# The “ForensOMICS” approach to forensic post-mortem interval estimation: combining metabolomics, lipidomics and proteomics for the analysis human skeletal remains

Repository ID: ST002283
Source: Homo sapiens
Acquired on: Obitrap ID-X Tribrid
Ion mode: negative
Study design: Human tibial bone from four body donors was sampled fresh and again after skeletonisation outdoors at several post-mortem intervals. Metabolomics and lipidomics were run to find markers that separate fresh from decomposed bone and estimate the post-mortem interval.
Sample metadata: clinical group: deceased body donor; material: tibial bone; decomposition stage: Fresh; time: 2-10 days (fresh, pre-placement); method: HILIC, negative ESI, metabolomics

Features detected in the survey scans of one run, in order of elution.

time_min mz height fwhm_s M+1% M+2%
5.18 867.182 6.0e4 5 69 93
5.18 491.248 4.8e4 13 - -
5.18 663.482 4.8e4 9 44 -
5.19 874.607 6.1e4 9 47 -
5.19 941.589 3.9e4 8 51 -
5.20 665.497 3.2e4 8 - -
5.21 751.569 1.1e5 26 53 13
5.21 967.663 4.9e4 44 82 -
5.22 873.604 9.9e4 12 - -
5.24 757.559 4.5e4 12 53 -
5.24 1017.681 3.7e4 26 - -
5.26 627.481 8.0e4 12 46 -
5.27 505.330 7.9e4 5 36 -
5.28 459.325 8.9e4 7 43 -
5.29 787.519 1.6e5 6 47 13
5.29 855.506 7.5e4 6 47 -
5.29 659.507 3.2e4 7 - -
5.30 673.523 4.8e4 7 49 -
5.30 923.493 4.0e4 8 59 -
5.31 598.457 5.1e4 7 47 -
5.31 733.523 3.9e4 7 - -
5.33 873.666 3.2e4 7 - -
5.34 1179.733 7.8e4 6 78 28
5.36 659.464 1.0e5 11 - -
5.37 783.469 4.2e4 10 74 -
5.37 688.482 3.4e4 16 - -
5.37 661.462 3.4e4 8 - -
5.40 699.538 7.3e4 7 41 -
5.40 689.498 3.7e4 13 - -
5.40 787.570 3.5e4 13 - -
5.41 1189.751 4.3e4 6 87 -
5.41 896.610 4.0e4 20 - -
5.41 1067.793 3.4e4 26 - -
5.41 455.248 7.8e4 175 - -
5.41 759.537 3.3e4 13 53 -
5.42 809.485 1.3e5 15 52 29
5.42 877.600 3.4e4 30 87 -
5.44 813.534 1.4e5 6 40 -
5.44 993.681 1.0e5 84 81 -
5.44 881.521 6.7e4 6 45 -
5.44 1191.765 4.7e4 7 94 -
5.44 839.583 4.7e4 22 - -
5.44 950.657 3.3e4 26 - -
5.44 949.655 3.3e4 45 - -
5.44 763.495 3.6e4 10 - -
5.44 949.508 3.5e4 6 61 -
5.47 654.501 1.5e5 23 - -
5.47 782.582 4.1e4 9 - -
5.47 767.473 3.9e4 20 44 -
5.49 479.372 1.2e5 6 38 -
5.50 975.672 1.2e5 25 67 -
5.51 865.598 4.7e4 67 - -
5.51 936.683 3.1e4 6 - -
5.52 446.374 5.4e4 6 31 -
5.52 992.665 5.0e4 22 - -
5.52 709.524 3.2e4 13 - -
5.53 773.530 8.4e4 7 49 22
5.54 582.878 7.7e4 176 - -
5.56 1018.682 5.0e4 25 - -
5.57 641.453 4.2e4 10 - -
5.57 510.879 3.9e4 66 - -
5.57 751.534 3.7e4 15 - -
5.57 572.850 3.1e4 28 - -
5.58 1001.688 1.6e5 14 65 -
5.58 991.662 5.2e4 19 - -
5.58 923.640 4.2e4 11 - -
5.58 504.863 3.1e4 78 - -
5.59 793.489 7.2e4 9 68 -
5.60 671.485 4.8e4 8 - -
5.61 753.549 1.3e5 7 51 14
5.61 730.327 8.7e4 111 - -
5.61 811.590 4.8e4 30 - -
5.61 599.466 4.1e4 7 - -
5.61 1047.728 3.6e4 13 - -
5.61 765.459 3.5e4 10 - -
5.61 777.548 3.5e4 23 63 -
5.64 668.472 8.8e4 13 - -
5.64 943.663 3.4e4 18 - -
5.64 516.417 3.3e4 5 - -
5.64 850.607 3.1e4 32 - -
5.65 705.528 1.8e5 10 51 13
5.65 523.362 1.5e5 6 37 -
5.65 514.891 1.1e5 180 - -
5.65 1019.698 1.1e5 60 - -
5.65 526.446 7.2e4 6 48 -
5.65 775.570 6.0e4 11 - -
5.65 791.474 4.7e4 11 - -
5.65 684.338 4.6e4 30 - -
5.65 727.387 4.2e4 11 - -
5.65 513.333 3.5e4 5 - -
5.65 828.588 3.5e4 19 - -
5.66 779.564 1.3e5 15 63 -
5.68 827.586 5.1e4 23 - -
5.68 517.298 5.8e4 125 - -
5.68 841.604 3.5e4 6 - -
5.70 853.600 8.8e4 30 55 -
5.70 667.469 6.0e4 12 - -
5.70 985.691 5.9e4 25 - -
5.70 718.853 3.6e4 53 - -
5.70 776.573 3.5e4 14 - -
5.71 721.548 1.6e5 6 38 -
5.71 857.610 3.5e4 9 - -
5.72 802.587 3.1e4 15 - -
5.73 694.488 8.5e4 12 - -
5.74 793.580 5.2e4 10 64 -
5.74 735.539 4.6e4 14 - -
5.75 703.513 1.2e5 8 48 -
5.75 795.595 1.1e5 33 - -
5.75 542.432 4.5e4 7 - -
5.75 844.413 3.7e4 28 - -
5.75 924.642 3.1e4 34 - -
5.76 552.461 1.0e5 6 37 -
5.76 409.309 1.0e5 6 35 -
5.76 809.610 7.4e4 8 - -
5.76 569.451 5.2e4 5 - -
5.76 666.438 3.4e4 6 48 -
5.77 442.892 4.6e4 23 - -
5.77 665.497 3.8e4 9 - -
5.78 368.888 4.7e4 10 - -
5.79 781.578 9.7e4 9 49 -
5.81 841.615 1.4e5 8 52 -
5.81 986.689 3.8e4 49 - -
5.81 803.564 3.7e4 12 - -
5.84 832.599 4.4e4 15 - -
5.84 870.592 3.3e4 54 - -
5.84 747.427 3.1e4 10 - -
5.85 1039.723 5.2e4 27 95 -
5.85 940.714 3.7e4 24 - -
5.85 651.566 3.2e4 4 - -
5.87 831.596 6.7e4 20 - -
5.88 805.579 1.3e5 13 52 -
5.88 869.521 6.4e4 6 49 -
5.88 833.649 4.5e4 14 - -
5.88 801.535 1.5e5 6 49 -
5.88 897.625 6.7e4 26 75 -
5.88 883.594 3.6e4 9 - -
5.88 820.599 3.3e4 29 - -
5.89 651.481 6.6e4 9 48 -
5.89 808.636 6.2e4 12 - -
5.89 757.417 4.0e4 7 - -
5.89 641.453 3.9e4 7 53 -
5.89 957.662 3.3e4 24 - -
5.90 660.431 4.2e4 4 - -
5.90 937.509 3.1e4 7 - -
5.91 939.709 7.1e4 20 - -
5.91 819.596 6.6e4 28 - -
5.91 872.604 3.8e4 25 - -
5.92 673.512 5.5e4 6 - -
5.93 645.484 5.5e4 8 53 49
5.93 869.592 3.3e4 30 - -
5.94 745.548 6.6e4 7 - -
5.95 436.875 3.7e4 50 - -
5.96 729.529 6.8e4 8 47 -
5.96 739.571 6.2e4 14 58 -
5.97 881.631 8.3e4 35 72 -
5.97 791.474 5.8e4 9 - -
5.98 639.481 9.0e4 6 45 -
5.98 1013.704 8.5e4 55 - -
5.98 1009.675 4.4e4 26 - -
5.98 747.562 3.3e4 6 - -
5.99 677.497 1.6e5 9 47 -
5.99 821.612 1.4e5 30 - -
5.99 694.488 1.1e5 8 47 -
5.99 879.616 8.1e4 38 - -
5.99 667.469 7.7e4 8 - -
5.99 753.584 6.1e4 6 41 -
5.99 970.682 5.9e4 41 - -
5.99 895.648 3.6e4 7 - -
5.99 783.596 3.6e4 7 - -
5.99 906.634 3.2e4 27 - -
6.00 857.614 6.1e4 7 - -
6.00 602.297 3.4e4 5 - -
6.01 374.905 3.9e4 164 - -
6.01 792.477 3.8e4 7 - -
6.01 1010.677 3.5e4 12 - -
6.01 673.499 3.3e4 3 - -
6.02 759.565 4.5e4 7 - -
6.02 600.299 4.4e4 6 - -
6.03 611.466 4.7e4 6 54 -
6.04 715.517 5.1e4 7 - -
6.04 795.506 4.4e4 9 - -
6.04 421.278 4.0e4 55 - -
6.04 1091.719 3.7e4 24 - -
6.04 812.502 3.3e4 21 - -
6.05 969.679 8.5e4 47 - -
6.05 1049.706 4.4e4 9 58 -
6.07 1011.688 7.7e4 26 - -
6.07 775.570 7.3e4 12 47 -
6.07 831.548 7.3e4 6 45 -
6.07 781.608 7.0e4 9 - -
6.07 615.494 4.1e4 7 - -
6.07 826.610 3.9e4 12 54 -
6.07 1046.715 3.7e4 4 - -
6.07 845.612 3.2e4 12 - -
6.08 1068.665 1.5e5 6 72 -
6.08 922.667 8.3e4 10 - -
6.08 667.512 6.5e4 5 49 -
6.08 810.615 6.5e4 8 - -
6.08 1014.708 5.7e4 44 - -
6.08 880.618 5.2e4 31 - -
6.08 1075.723 4.1e4 27 - -
6.08 747.539 3.8e4 5 45 -
6.08 891.615 3.5e4 22 75 -
6.10 598.503 1.0e5 7 40 -
6.10 588.474 4.5e4 7 - -
6.10 692.538 4.3e4 29 - -
6.10 809.612 1.5e5 8 - -
6.10 921.663 1.4e5 9 - -
6.10 823.626 9.4e4 13 48 -
6.10 726.384 7.6e4 48 - -
6.10 967.662 5.4e4 9 - -
6.10 774.375 4.3e4 64 - -
6.10 712.480 4.1e4 5 68 -
6.10 1070.674 3.5e4 8 - -
6.10 359.260 3.1e4 16 - -
6.11 922.613 3.3e4 7 - -
6.13 691.535 9.0e4 53 - -
6.13 661.479 8.1e4 10 - -
6.13 801.586 5.1e4 18 - -
6.13 943.200 4.0e4 5 85 -
6.13 797.398 3.3e4 21 - -
6.13 785.485 3.2e4 6 - -
6.13 607.325 3.2e4 28 - -
6.14 688.498 1.0e5 20 50 -
6.14 639.482 5.6e4 6 55 -
6.14 968.221 5.1e4 5 74 75
6.15 947.678 1.5e5 20 - -
6.15 369.157 1.4e5 315 - -
6.15 694.532 6.2e4 6 - -
6.15 859.588 4.8e4 15 - -
6.16 1020.700 9.0e4 73 - -
6.16 705.528 7.9e4 15 - -
6.16 845.573 5.6e4 7 54 -
6.16 683.311 4.2e4 31 - -
6.16 893.630 3.3e4 46 - -
6.17 983.679 3.5e4 25 - -
6.17 735.539 3.4e4 5 - -
6.19 687.495 1.0e5 19 - -
6.19 1012.691 6.6e4 26 - -
6.19 903.654 3.2e4 23 - -
6.20 948.682 9.5e4 20 - -
6.20 840.625 6.5e4 20 - -
6.20 811.500 5.2e4 18 - -
6.20 797.574 4.5e4 36 48 -
6.20 575.429 3.4e4 6 - -
6.21 540.461 5.4e4 6 41 -
6.21 945.664 4.5e4 30 - -
6.21 723.538 4.2e4 9 52 -
6.22 871.590 5.5e4 7 - -
6.23 789.586 1.6e5 8 - -
6.23 714.514 9.7e4 19 - -
6.23 493.461 4.9e4 6 - -
6.23 1033.713 3.9e4 10 - -
6.23 1031.697 3.6e4 16 - -
6.24 952.674 5.2e4 31 - -
6.25 869.631 3.8e4 28 - -
6.25 644.849 3.6e4 33 - -
6.26 866.598 4.7e4 21 - -
6.26 874.609 3.9e4 29 - -
6.26 601.409 3.4e4 6 - -
6.26 946.666 3.4e4 10 - -
6.27 753.585 1.0e5 6 47 -
6.27 951.671 7.1e4 28 - -
6.27 919.599 3.3e4 32 - -
6.27 765.549 3.3e4 7 48 -
6.27 907.648 1.1e5 13 - -
6.27 645.484 1.1e5 8 43 37
6.27 875.621 7.3e4 22 62 -
6.27 735.564 5.2e4 5 - -
6.27 769.489 4.0e4 7 - -
6.27 1117.685 3.4e4 30 - -
6.28 814.609 4.2e4 21 - -
6.29 559.344 1.6e5 148 - -
6.29 706.597 7.2e4 7 52 -
6.30 908.651 7.3e4 10 - -
6.30 749.557 4.9e4 8 - -
6.31 767.564 7.2e4 7 57 -
6.31 483.326 7.1e4 64 - -
6.31 856.619 5.7e4 21 - -
6.31 752.573 5.2e4 7 - -
6.31 440.887 5.1e4 62 - -
6.31 885.604 4.4e4 7 - -
6.31 833.648 4.2e4 15 - -
6.31 737.554 4.1e4 13 - -
6.32 861.642 9.6e4 10 - -
6.32 508.874 5.3e4 58 - -
6.32 650.367 4.6e4 42 - -
6.32 1089.704 3.6e4 20 - -
6.34 1029.717 7.9e4 57 - -
6.34 727.534 7.3e4 6 61 -
6.34 813.606 6.7e4 25 - -
6.34 786.527 6.1e4 9 - -
6.34 1016.724 4.0e4 16 - -
6.34 877.636 3.2e4 7 - -
6.35 855.616 1.1e5 13 - -
6.35 649.371 5.2e4 49 - -
6.35 862.645 5.1e4 10 - -
6.35 576.861 4.6e4 85 - -
6.35 519.476 4.3e4 6 - -
6.35 749.515 3.6e4 5 - -
6.36 974.598 8.3e4 4 42 -
6.36 670.488 7.6e4 11 - -
6.36 673.501 6.9e4 7 - -
6.36 925.654 4.6e4 69 - -
6.36 848.591 4.2e4 9 - -
6.36 840.580 3.8e4 20 - -
6.36 767.474 3.6e4 8 - -
6.36 868.616 3.6e4 18 - -
6.36 578.866 3.4e4 5 - -
6.36 776.574 3.3e4 12 - -
6.36 1073.706 3.2e4 19 - -
6.36 1042.585 3.2e4 3 - -
6.37 795.504 6.9e4 7 51 -
6.37 669.485 6.5e4 6 - -
6.37 406.268 5.5e4 29 - -
6.37 643.468 5.4e4 9 - -
6.37 596.487 4.6e4 6 - -
6.37 787.531 3.6e4 15 - -
6.37 1017.726 3.4e4 7 - -
6.37 732.547 3.4e4 13 - -
6.38 781.580 1.6e5 7 46 -
6.38 793.491 4.1e4 6 - -
6.38 372.900 4.0e4 50 - -
6.38 867.614 3.8e4 19 - -
6.38 901.639 3.1e4 4 - -
6.39 761.554 1.0e5 7 62 -
6.39 696.503 6.5e4 6 - -
6.39 793.577 4.4e4 4 - -
6.40 823.590 1.1e5 36 63 -
6.40 697.408 5.9e4 22 50 -
6.40 953.531 4.0e4 6 - -
6.40 798.615 3.5e4 17 - -
6.40 1009.482 3.1e4 8 - -
6.41 849.605 1.7e5 25 61 -
6.41 617.352 1.4e5 78 44 -
6.41 837.606 8.5e4 17 68 -
6.41 661.399 3.6e4 87 - -
6.41 477.342 3.5e4 65 - -
6.41 512.176 3.3e4 21 - -
6.42 977.688 1.6e5 54 - -
6.42 839.621 1.1e5 24 - -
6.42 1019.511 9.7e4 9 48 -
6.42 600.373 8.8e4 35 - -
6.42 873.508 8.0e4 8 58 52
6.42 1081.481 7.1e4 8 - -
6.42 1014.497 5.4e4 9 - -
6.42 1028.705 4.9e4 19 - -
6.42 900.524 3.7e4 9 - -
6.42 969.746 3.7e4 9 - -
6.42 1149.467 3.4e4 5 - -
6.42 899.509 3.4e4 5 - -
6.42 818.512 3.3e4 6 - -
6.42 359.261 3.2e4 14 - -
6.43 773.553 4.8e4 6 - -
6.43 1027.702 4.5e4 26 - -
6.43 721.551 3.3e4 5 - -
6.44 787.571 9.2e4 8 56 -
6.44 753.374 8.7e4 6 - -
6.44 754.551 8.1e4 5 - -
6.44 889.493 4.7e4 6 - -
6.44 1042.743 3.3e4 14 - -
6.45 978.691 1.1e5 54 - -
6.45 1013.494 1.0e5 8 - -
6.45 741.818 8.5e4 6 - -
6.45 863.621 7.7e4 29 - -
6.45 832.538 6.8e4 8 35 -
6.45 877.657 6.6e4 12 - -
6.45 831.523 4.5e4 6 - -
6.45 742.808 3.9e4 4 - -
6.45 754.389 3.8e4 5 - -
6.45 929.530 3.4e4 6 - -
6.45 764.552 1.4e5 5 30 -
6.45 867.514 9.4e4 7 48 -
6.45 861.541 7.6e4 6 56 26
6.45 439.352 4.8e4 19 - -
6.45 583.212 4.2e4 12 - -
6.45 607.492 4.2e4 6 - -
6.46 660.399 1.1e5 90 - -
6.46 783.595 8.0e4 6 44 -
6.46 747.315 4.8e4 6 40 -
6.46 941.495 4.7e4 8 40 -
6.46 625.259 3.3e4 15 - -
6.46 871.608 3.1e4 12 - -
6.47 1004.707 1.4e5 51 - -
6.47 952.527 1.2e5 9 - -
6.47 644.380 5.6e4 53 53 -
6.47 878.662 3.9e4 20 - -
6.47 612.389 3.9e4 21 - -
6.47 1087.499 3.6e4 9 - -
6.47 841.617 3.2e4 5 - -
6.48 797.611 7.6e4 11 - -
6.48 821.573 5.0e4 6 65 -
6.48 864.624 4.2e4 35 - -
6.48 1033.749 3.1e4 3 - -
6.49 859.627 1.5e5 10 60 -
6.49 535.383 5.0e4 20 - -
6.50 827.561 1.3e5 6 30 -
6.51 923.676 3.1e4 5 - -
6.52 659.511 9.5e4 6 44 -
6.52 885.604 9.5e4 7 47 -
